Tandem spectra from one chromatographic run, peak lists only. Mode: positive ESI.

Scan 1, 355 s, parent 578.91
87.13 (24), 89.15 (65), 103.14 (100), 104.15 (7), 120.20 (9), 131.20 (11), 133.22 (51), 147.21 (17), 173.54 (25), 177.29 (15), 180.28 (12), 191.28 (6), 235.35 (10), 279.45 (17), 560.77 (7), 561.72 (7), 561.77 (8), 561.87 (58), 562.87 (17), 578.80 (8), 578.84 (20), 578.91 (42)

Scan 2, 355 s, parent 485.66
114.20 (5), 173.54 (5), 227.40 (5), 242.41 (8), 259.46 (8), 355.61 (6), 372.65 (14), 373.50 (4), 405.56 (4), 419.51 (5), 419.55 (5), 423.55 (4), 433.58 (7), 451.57 (10), 451.61 (11), 467.82 (4), 468.65 (4), 469.60 (4), 469.64 (6), 485.70 (7), 485.82 (4), 485.85 (100)

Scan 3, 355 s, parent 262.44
69.10 (2), 93.16 (4), 129.22 (5), 139.21 (5), 149.21 (3), 153.24 (3), 167.24 (7), 199.29 (7), 202.32 (6), 213.29 (3), 230.35 (16), 245.34 (5), 262.37 (4), 262.40 (26), 262.44 (100), 262.48 (26), 262.51 (3)

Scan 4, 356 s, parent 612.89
110.17 (6), 124.20 (14), 125.18 (13), 128.20 (5), 142.23 (25), 170.25 (18), 173.55 (5), 184.28 (100), 185.28 (10), 216.34 (8)

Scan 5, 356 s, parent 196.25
73.01 (4), 92.14 (7), 114.08 (11), 122.14 (5), 140.17 (100), 154.20 (3), 178.30 (3), 182.23 (36), 196.25 (25), 196.33 (5)

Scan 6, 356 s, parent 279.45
72.15 (87), 120.20 (100), 121.18 (3), 132.23 (12), 163.24 (4), 180.28 (86), 219.27 (13), 219.37 (5), 262.37 (4), 279.37 (26), 279.40 (7), 279.41 (19), 279.45 (11), 279.49 (5)

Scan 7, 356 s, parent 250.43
57.09 (7), 59.11 (100), 81.11 (4), 109.14 (15), 117.21 (9), 141.19 (16), 147.23 (6), 169.22 (49), 186.31 (10), 190.27 (8), 190.31 (6), 191.26 (6), 214.37 (10), 218.33 (7), 232.40 (8), 250.36 (12), 250.39 (27), 250.43 (57), 250.46 (11)

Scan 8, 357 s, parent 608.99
87.13 (13), 89.15 (100), 90.15 (19), 130.21 (3), 131.20 (4), 133.22 (78), 134.22 (27), 173.54 (9), 177.29 (22), 178.29 (10), 221.36 (4), 222.36 (4), 548.88 (3), 592.95 (74), 593.95 (21)

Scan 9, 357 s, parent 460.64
89.15 (29), 117.17 (100), 133.22 (25), 161.24 (11), 177.29 (10), 347.46 (8), 365.49 (9), 375.48 (6), 379.51 (6), 393.51 (10), 407.54 (10), 407.57 (7), 411.54 (7), 425.57 (19), 425.60 (7), 443.59 (7), 443.69 (27), 444.69 (4), 460.66 (12), 460.69 (12), 460.73 (15)

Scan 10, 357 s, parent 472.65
331.45 (27), 359.47 (39), 359.50 (24), 377.50 (49), 387.49 (29), 391.53 (39), 405.52 (47), 409.56 (37), 419.55 (45), 419.59 (41), 423.55 (47), 437.58 (100), 437.61 (50), 438.58 (34), 455.61 (58), 472.65 (26), 472.68 (37), 472.71 (21)

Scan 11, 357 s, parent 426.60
301.41 (24), 315.43 (36), 329.46 (26), 333.43 (34), 347.46 (27), 347.49 (34), 361.49 (40), 365.49 (33), 365.52 (25), 375.52 (46), 379.48 (36), 379.52 (32), 393.51 (72), 393.54 (100), 411.54 (53), 411.57 (60)

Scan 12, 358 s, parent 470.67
343.46 (32), 357.49 (41), 375.48 (41), 375.52 (39), 385.51 (33), 389.51 (35), 403.50 (43), 403.54 (45), 407.54 (33), 417.57 (57), 421.53 (35), 435.56 (64), 435.60 (100), 436.60 (33), 453.59 (41), 453.63 (56), 470.67 (51), 470.71 (30)

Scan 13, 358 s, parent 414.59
273.38 (31), 301.41 (33), 319.40 (15), 319.43 (41), 329.43 (25), 333.46 (39), 337.46 (28), 347.42 (13), 347.46 (42), 351.49 (31), 361.49 (49), 361.52 (22), 365.45 (19), 365.48 (40), 379.48 (31), 379.51 (100), 397.51 (27), 397.54 (74), 414.59 (35), 414.67 (14)

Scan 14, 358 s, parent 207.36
57.09 (6), 59.11 (25), 73.14 (100), 85.04 (27), 103.07 (5), 126.11 (5), 131.24 (3), 144.14 (5), 179.28 (6), 207.31 (5)

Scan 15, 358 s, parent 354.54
231.33 (11), 259.35 (11), 262.37 (12), 276.36 (11), 277.38 (12), 280.43 (30), 290.39 (12), 294.46 (63), 295.47 (12), 319.43 (15), 322.45 (30), 337.46 (18), 354.51 (37), 354.54 (100), 354.58 (40), 354.61 (28)

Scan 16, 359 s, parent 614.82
95.14 (9), 99.14 (10), 116.19 (9), 147.23 (9), 170.25 (10), 173.54 (49), 173.55 (10), 277.43 (8), 459.59 (8), 479.57 (7), 515.63 (8), 515.70 (8), 529.66 (7), 530.66 (10), 533.70 (13), 547.73 (13), 561.72 (10), 579.74 (20), 596.82 (8), 614.81 (10), 614.87 (23), 614.95 (100)

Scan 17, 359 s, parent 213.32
79.13 (7), 91.14 (7), 93.16 (12), 95.14 (19), 105.17 (7), 107.19 (27), 117.19 (18), 121.22 (7), 131.22 (24), 135.21 (8), 149.24 (37), 159.24 (34), 167.27 (7), 177.27 (100), 195.29 (23), 213.32 (20)

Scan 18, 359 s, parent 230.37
85.11 (5), 93.16 (4), 95.14 (4), 107.19 (11), 131.22 (7), 135.21 (7), 149.24 (28), 159.24 (9), 167.27 (4), 174.28 (4), 177.27 (53), 195.29 (100), 213.32 (39), 230.37 (4), 230.38 (3)

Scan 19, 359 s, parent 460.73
89.15 (38), 117.17 (100), 133.22 (30), 161.24 (11), 177.29 (10), 347.46 (13), 365.45 (6), 365.48 (11), 375.48 (9), 393.51 (10), 407.54 (14), 407.57 (9), 411.53 (12), 425.53 (11), 425.57 (25), 425.60 (10), 426.57 (14), 443.69 (27), 444.69 (7), 460.66 (11), 460.69 (19), 460.73 (23)

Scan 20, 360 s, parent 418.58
277.38 (14), 305.40 (21), 323.43 (28), 333.43 (16), 337.46 (21), 351.46 (24), 355.49 (18), 365.49 (27), 369.48 (19), 383.51 (46), 383.55 (13), 387.54 (12), 401.54 (14), 418.57 (17), 418.60 (28), 418.64 (100), 418.67 (42)

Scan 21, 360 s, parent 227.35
71.12 (22), 81.11 (5), 95.14 (52), 99.14 (77), 105.17 (19), 107.16 (16), 107.19 (19), 121.18 (16), 131.22 (21), 135.18 (9), 145.24 (18), 149.24 (75), 163.27 (17), 167.24 (31), 173.27 (17), 191.30 (100), 209.32 (42), 227.37 (27)

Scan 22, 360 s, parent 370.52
159.22 (18), 275.36 (24), 293.39 (24), 307.42 (19), 317.45 (22), 321.42 (19), 335.44 (30), 335.48 (32), 338.46 (28), 352.49 (19), 353.47 (30), 353.51 (25), 370.52 (37), 370.55 (25), 370.57 (23), 370.60 (100)

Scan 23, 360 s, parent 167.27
55.07 (11), 57.02 (4), 79.13 (34), 81.15 (24), 85.04 (31), 91.14 (11), 93.16 (25), 95.14 (17), 103.07 (7), 105.17 (14), 107.16 (71), 107.19 (100), 109.17 (62), 121.18 (10), 121.22 (29), 139.18 (9), 149.21 (12), 149.24 (54), 167.24 (13), 167.27 (65), 167.32 (9)

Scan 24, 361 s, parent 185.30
55.07 (4), 67.12 (20), 79.13 (100), 81.15 (28), 83.13 (21), 85.04 (23), 85.11 (5), 95.14 (15), 97.16 (20), 107.16 (34), 107.19 (74), 109.17 (40), 111.15 (47), 121.22 (29), 125.18 (50), 135.18 (79), 139.18 (18), 149.24 (45), 153.21 (37), 167.20 (4), 167.27 (54), 185.26 (16)

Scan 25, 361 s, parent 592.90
87.13 (9), 89.15 (14), 95.14 (5), 102.16 (5), 103.14 (100), 103.18 (6), 107.19 (5), 131.20 (5), 133.22 (8), 147.21 (14), 173.54 (11), 183.25 (5), 191.28 (9), 235.35 (9), 279.42 (6), 282.15 (5), 529.81 (9), 575.79 (12), 575.87 (9), 576.87 (6), 592.85 (21), 592.90 (27)

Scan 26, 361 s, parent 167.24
55.07 (11), 57.02 (3), 79.13 (23), 81.15 (17), 85.04 (39), 91.14 (11), 93.16 (15), 95.14 (17), 103.07 (11), 105.17 (8), 107.16 (100), 107.19 (64), 109.17 (44), 121.10 (3), 121.18 (9), 121.22 (18), 125.18 (9), 139.18 (7), 149.21 (11), 149.24 (35), 167.24 (15), 167.27 (51)

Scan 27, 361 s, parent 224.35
57.00 (7), 73.14 (34), 79.13 (16), 93.16 (42), 95.14 (31), 107.16 (58), 114.08 (65), 121.18 (19), 132.11 (12), 137.20 (11), 142.10 (33), 151.23 (45), 160.13 (17), 164.27 (13), 165.22 (36), 167.24 (34), 206.36 (16), 224.19 (8), 224.31 (12), 224.35 (100), 224.39 (37), 224.41 (12)

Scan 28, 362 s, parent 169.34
67.12 (5), 79.13 (10), 81.15 (40), 85.16 (14), 91.14 (4), 93.16 (3), 95.14 (5), 109.17 (78), 119.17 (4), 137.20 (60), 169.25 (3), 169.34 (100)

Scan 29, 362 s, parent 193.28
55.07 (7), 59.11 (100), 72.04 (4), 91.14 (23), 105.17 (32), 108.07 (31), 119.20 (21), 123.20 (14), 129.15 (6), 133.20 (16), 133.23 (22), 137.16 (5), 147.23 (18), 147.26 (13), 151.22 (31), 152.10 (8), 165.25 (21), 175.29 (15), 193.28 (69), 193.31 (24), 193.32 (17), 193.36 (26)

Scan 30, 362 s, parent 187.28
67.12 (5), 79.13 (6), 81.15 (49), 91.14 (4), 93.16 (4), 109.17 (87), 111.15 (6), 119.17 (4), 127.20 (5), 137.20 (100), 155.22 (4), 173.25 (3)

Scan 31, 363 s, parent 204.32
81.15 (15), 109.17 (37), 111.15 (4), 127.20 (3), 137.20 (100), 155.22 (8), 169.25 (11), 173.25 (7), 187.28 (19)

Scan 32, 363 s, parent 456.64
331.41 (22), 345.48 (37), 363.47 (53), 363.50 (35), 373.50 (32), 377.50 (38), 377.53 (34), 391.49 (47), 391.53 (42), 395.53 (49), 405.52 (39), 405.56 (66), 409.52 (56), 423.55 (100), 423.58 (99), 441.58 (67), 441.61 (47)

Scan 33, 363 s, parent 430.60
231.33 (30), 277.34 (15), 291.41 (29), 305.40 (30), 319.40 (24), 319.43 (45), 337.43 (35), 337.46 (43), 347.46 (31), 351.49 (47), 365.45 (19), 365.48 (66), 369.48 (30), 379.51 (66), 383.48 (30), 383.51 (39), 397.51 (54), 397.54 (100), 415.57 (47)

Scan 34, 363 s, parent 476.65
173.54 (46), 181.23 (13), 331.41 (11), 335.44 (22), 363.47 (23), 381.50 (29), 391.49 (21), 391.53 (22), 395.52 (38), 405.56 (26), 409.52 (38), 409.55 (31), 423.55 (37), 423.58 (32), 441.58 (60), 441.61 (47), 445.60 (31), 459.63 (40), 476.67 (68), 476.70 (100), 476.74 (80)

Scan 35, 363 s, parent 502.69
361.49 (30), 389.51 (58), 403.54 (31), 407.54 (52), 417.53 (32), 417.57 (30), 421.57 (46), 435.56 (65), 439.60 (38), 449.59 (78), 449.63 (46), 453.59 (38), 467.58 (33), 467.62 (100), 467.65 (35), 468.62 (44), 485.64 (36), 485.68 (24), 486.65 (25), 502.71 (40), 502.75 (42), 502.78 (40)

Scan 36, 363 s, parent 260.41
95.14 (33), 107.16 (32), 111.15 (10), 151.22 (100), 153.21 (16), 161.26 (12), 167.24 (58), 168.30 (12), 173.12 (5), 179.28 (29), 207.31 (18), 211.31 (30), 225.33 (53), 228.33 (21), 260.39 (13), 260.42 (75), 260.46 (92)

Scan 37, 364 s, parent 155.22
55.07 (20), 55.11 (28), 67.12 (37), 69.10 (7), 73.01 (12), 79.13 (20), 81.15 (97), 83.13 (40), 85.11 (9), 85.15 (17), 91.04 (10), 95.14 (34), 99.14 (12), 109.17 (61), 111.15 (93), 114.08 (15), 114.20 (82), 127.20 (42), 129.18 (18), 137.20 (26), 155.22 (100), 155.31 (15)

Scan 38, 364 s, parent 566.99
96.18 (2), 114.20 (9), 173.54 (2), 209.37 (11), 210.38 (1), 226.42 (4), 227.40 (1), 228.39 (6), 322.57 (11), 323.57 (3), 339.61 (3), 341.58 (3), 435.76 (11), 436.77 (4), 452.81 (2), 453.79 (4), 454.80 (1), 548.96 (33), 549.97 (17), 566.99 (100)

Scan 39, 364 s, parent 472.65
331.41 (13), 331.45 (30), 345.44 (26), 359.47 (38), 377.50 (49), 387.49 (39), 391.53 (42), 405.52 (54), 405.56 (26), 409.56 (30), 419.55 (45), 419.59 (37), 423.51 (13), 423.55 (33), 437.54 (25), 437.58 (100), 437.61 (60), 455.61 (53), 472.70 (28)

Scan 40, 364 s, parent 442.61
301.41 (32), 315.44 (25), 329.43 (29), 347.46 (42), 361.49 (36), 365.49 (25), 375.48 (46), 379.51 (40), 389.51 (38), 389.55 (33), 393.51 (49), 407.54 (100), 407.57 (54), 425.57 (72), 425.60 (36), 442.61 (49), 442.66 (15)

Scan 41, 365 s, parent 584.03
114.20 (3), 173.54 (7), 209.37 (6), 322.57 (7), 435.76 (7), 548.96 (22), 549.97 (10), 566.99 (100), 567.99 (46)

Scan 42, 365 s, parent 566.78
96.18 (2), 114.20 (7), 209.37 (10), 226.42 (3), 227.40 (1), 228.39 (5), 322.57 (11), 339.61 (3), 341.58 (3), 434.78 (1), 435.76 (11), 436.77 (2), 452.81 (2), 453.79 (4), 548.96 (32), 549.97 (7), 566.99 (100)

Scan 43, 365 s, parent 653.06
87.13 (16), 89.15 (100), 90.15 (4), 131.20 (7), 133.22 (89), 134.22 (4), 173.54 (7), 175.27 (4), 177.29 (31), 221.36 (6), 283.46 (3), 636.01 (57), 637.02 (21), 653.06 (35)

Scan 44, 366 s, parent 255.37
85.11 (7), 109.17 (29), 111.15 (100), 121.22 (25), 123.20 (26), 135.18 (6), 139.25 (29), 149.24 (37), 159.24 (23), 163.20 (10), 167.27 (47), 177.23 (7), 177.27 (52), 191.30 (61), 195.29 (27), 201.29 (30), 209.32 (25), 219.32 (43), 237.35 (30), 241.28 (13), 255.38 (29)

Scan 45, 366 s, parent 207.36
59.11 (11), 73.14 (100), 85.04 (37), 103.07 (7), 119.20 (4), 121.10 (3), 126.11 (7), 144.14 (8), 147.23 (5), 161.26 (3), 173.54 (5), 189.28 (3), 207.31 (7)

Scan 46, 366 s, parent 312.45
111.15 (46), 148.22 (81), 149.21 (67), 167.27 (84), 180.28 (49), 201.29 (47), 203.27 (51), 205.25 (21), 208.30 (49), 209.32 (90), 219.32 (83), 222.33 (73), 251.38 (94), 261.37 (46), 279.40 (92), 282.41 (70), 297.43 (100)

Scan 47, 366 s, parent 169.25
55.07 (6), 71.12 (18), 79.13 (7), 81.15 (40), 83.13 (6), 85.15 (18), 95.14 (10), 95.18 (7), 99.14 (25), 109.17 (46), 123.20 (17), 127.20 (100), 137.20 (9), 141.23 (26), 151.23 (24), 169.25 (71), 169.34 (7)

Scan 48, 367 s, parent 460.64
319.43 (29), 347.46 (40), 365.45 (13), 365.48 (43), 375.48 (34), 375.52 (24), 379.51 (30), 393.51 (65), 393.54 (24), 397.54 (31), 407.54 (60), 407.57 (33), 411.54 (43), 425.57 (100), 425.60 (51), 426.57 (27), 443.59 (41), 460.66 (38), 460.69 (49), 460.73 (24)

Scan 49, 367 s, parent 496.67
401.52 (49), 415.55 (34), 419.55 (32), 429.55 (42), 429.58 (29), 443.57 (30), 443.61 (42), 447.58 (54), 461.60 (100), 461.64 (74), 462.60 (32), 462.64 (28), 465.61 (58), 465.65 (37), 478.65 (34), 479.64 (85), 479.67 (55), 480.63 (31), 480.67 (27), 496.68 (63), 496.71 (96), 496.75 (69)

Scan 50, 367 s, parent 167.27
55.07 (48), 55.11 (13), 57.02 (4), 79.13 (30), 81.15 (16), 83.17 (16), 85.04 (42), 91.14 (23), 93.16 (28), 95.14 (11), 103.07 (10), 107.19 (78), 109.17 (76), 111.13 (3), 111.19 (25), 121.22 (23), 131.22 (22), 135.18 (3), 139.21 (35), 149.24 (58), 167.24 (10), 167.27 (100)

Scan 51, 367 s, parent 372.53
184.32 (44), 216.37 (100), 219.32 (15), 265.33 (7), 279.36 (13), 279.40 (13), 284.47 (22), 297.39 (14), 302.50 (16), 307.42 (14), 311.42 (15), 321.45 (15), 325.41 (13), 339.44 (20), 339.48 (23), 356.60 (15), 357.51 (12)

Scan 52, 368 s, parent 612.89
110.17 (4), 124.20 (11), 125.18 (12), 142.23 (23), 166.25 (3), 184.28 (100), 185.28 (10), 216.34 (8)

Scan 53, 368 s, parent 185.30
55.07 (8), 79.13 (27), 81.15 (17), 85.04 (16), 85.11 (4), 91.14 (9), 93.16 (22), 97.16 (9), 103.07 (3), 107.19 (53), 109.17 (39), 111.15 (18), 121.22 (36), 125.18 (9), 125.22 (13), 131.22 (17), 135.18 (12), 139.21 (19), 139.25 (15), 149.24 (40), 167.27 (100)

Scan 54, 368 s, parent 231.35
55.11 (21), 69.14 (47), 79.13 (25), 83.17 (20), 106.07 (18), 107.19 (100), 111.19 (43), 125.18 (20), 129.22 (23), 135.21 (66), 143.21 (58), 150.10 (13), 163.24 (32), 195.29 (25), 222.41 (59), 222.91 (13), 231.29 (14), 231.34 (22), 231.39 (22), 231.42 (23)

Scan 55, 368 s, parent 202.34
81.15 (6), 93.16 (8), 107.19 (18), 109.17 (11), 114.20 (36), 121.22 (14), 138.24 (7), 139.25 (11), 149.24 (23), 166.26 (6), 167.27 (100), 185.30 (18), 202.29 (9), 202.32 (7), 202.36 (25), 202.38 (7)

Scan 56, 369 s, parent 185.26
55.07 (9), 79.13 (32), 81.15 (20), 85.04 (25), 91.14 (12), 93.16 (29), 103.07 (6), 107.19 (52), 109.17 (34), 111.15 (27), 121.22 (37), 125.18 (12), 125.22 (15), 126.11 (3), 131.22 (14), 135.18 (17), 139.21 (24), 139.25 (19), 149.24 (37), 167.24 (12), 167.27 (100)

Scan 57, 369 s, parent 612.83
124.20 (12), 125.18 (10), 142.23 (23), 166.25 (4), 184.28 (100), 185.28 (13), 216.34 (7), 612.84 (4)

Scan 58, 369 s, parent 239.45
69.10 (8), 69.14 (100), 72.13 (15), 87.13 (26), 104.17 (67), 121.18 (20), 135.21 (12), 165.25 (28), 165.30 (15), 166.31 (45), 172.30 (38), 180.28 (17), 181.27 (15), 208.27 (5), 222.30 (16), 222.33 (12), 222.42 (48), 223.35 (17)

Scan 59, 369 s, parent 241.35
69.10 (10), 69.14 (29), 81.15 (23), 93.16 (27), 97.12 (16), 107.19 (27), 121.18 (38), 135.21 (44), 139.21 (27), 149.21 (25), 151.19 (12), 153.24 (28), 163.24 (39), 167.20 (9), 167.24 (38), 181.27 (55), 195.29 (46), 209.29 (35), 223.35 (33), 241.43 (100)

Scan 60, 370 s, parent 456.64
315.44 (34), 343.46 (37), 361.49 (51), 375.52 (41), 389.51 (57), 393.54 (31), 403.54 (49), 403.57 (27), 407.50 (19), 407.54 (44), 421.53 (33), 421.57 (100), 421.60 (32), 422.57 (26), 439.60 (65), 440.60 (26), 456.65 (88), 456.68 (20)

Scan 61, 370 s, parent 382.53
287.38 (17), 304.42 (17), 305.40 (19), 319.43 (18), 322.45 (18), 333.46 (16), 347.46 (22), 347.49 (42), 350.47 (29), 364.50 (18), 365.49 (27), 365.52 (30), 382.53 (32), 382.56 (36), 382.60 (100), 382.64 (34)

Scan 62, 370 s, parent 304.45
82.15 (13), 105.14 (7), 108.19 (3), 119.17 (3), 150.24 (7), 182.30 (100), 183.30 (4), 304.46 (73)

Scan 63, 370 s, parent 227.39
69.10 (10), 71.12 (17), 93.16 (27), 107.19 (31), 109.17 (26), 109.21 (50), 121.22 (64), 123.20 (100), 131.22 (22), 135.18 (7), 149.24 (39), 151.26 (34), 159.24 (20), 163.20 (15), 163.27 (18), 167.24 (22), 167.27 (31), 177.27 (71), 195.16 (8), 209.36 (24)

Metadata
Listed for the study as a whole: Synechococcus, environmental samples
Mass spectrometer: Orbitrap ID-X
Extract: PPL solid-phase extraction
Method: Orbitrap ID-X, positive mode, MS2
Title: DOM Interlab-LCMS 2021 - lab13
Keywords: DOM, Interlab study
